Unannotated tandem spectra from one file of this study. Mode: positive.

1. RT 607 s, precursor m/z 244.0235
strong (>30%): 179.981 197.992
medium (5-30%): 82.014 100.024 202.997 221.008

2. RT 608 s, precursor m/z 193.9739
strong (>30%): 130.017
medium (5-30%): 102.022 112.006 129.020 135.044 148.027 153.033 170.973
weak (<5%): 141.971

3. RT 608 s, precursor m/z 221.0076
strong (>30%): 90.977
medium (5-30%): 118.035 174.938 179.981 197.992 216.002
weak (<5%): 136.046 192.949

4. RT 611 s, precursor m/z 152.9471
strong (>30%): 102.022 130.017
medium (5-30%): 84.011 88.990 107.001 112.006 120.033 148.027

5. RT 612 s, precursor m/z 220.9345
strong (>30%): 90.977
medium (5-30%): 118.035 174.938 179.982 192.950 197.992 216.002

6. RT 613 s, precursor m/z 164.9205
strong (>30%): 141.971 164.921
medium (5-30%): 82.933 118.955 119.019 142.035
weak (<5%): 101.025

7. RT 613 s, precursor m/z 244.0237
strong (>30%): 179.981 197.992
medium (5-30%): 82.014 100.024 202.997
weak (<5%): 221.008

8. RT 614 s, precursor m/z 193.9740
strong (>30%): 130.017
medium (5-30%): 102.022 112.006 129.021 135.044 148.027 153.033 170.973
weak (<5%): 84.012 107.001

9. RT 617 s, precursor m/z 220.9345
strong (>30%): 90.977
medium (5-30%): 118.035 174.938 179.981 197.992 216.002
weak (<5%): 100.024

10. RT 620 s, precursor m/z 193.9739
strong (>30%): 130.017
medium (5-30%): 102.022 107.001 112.006 129.020 135.044 148.027 153.033
weak (<5%): 84.012 88.990 135.117

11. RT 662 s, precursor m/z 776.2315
strong (>30%): 91.057 223.064 285.010 299.062 355.070 359.029 371.101
medium (5-30%): 149.045 167.055 225.043 239.095 268.978 281.051 297.083 303.020 341.017 373.081 429.089 445.120
weak (<5%): 227.022 342.997 415.036

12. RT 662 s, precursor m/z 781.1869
strong (>30%): 781.189
medium (5-30%): 80.948 91.057 184.073 256.820 287.006 299.063 300.062 301.059 302.058 303.061 318.068 318.101 357.070 358.067 359.066 360.029 361.026 362.028 373.097 374.100 432.089

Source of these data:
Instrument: Q Exactive
Study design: Sponge extracts were analyzed by LC-MS in positive mode to look for halogenated metabolites. Samples were run without metal infusion and with post-column infusion of calcium, vanadium and magnesium or of iron, copper and zinc to detect metal adducts.
Method: positive mode, V/Ca/Mg infusion
Run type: blank
Project: 06102022 QE pos-mode
Keywords: sponge, metal, halogen
Accession: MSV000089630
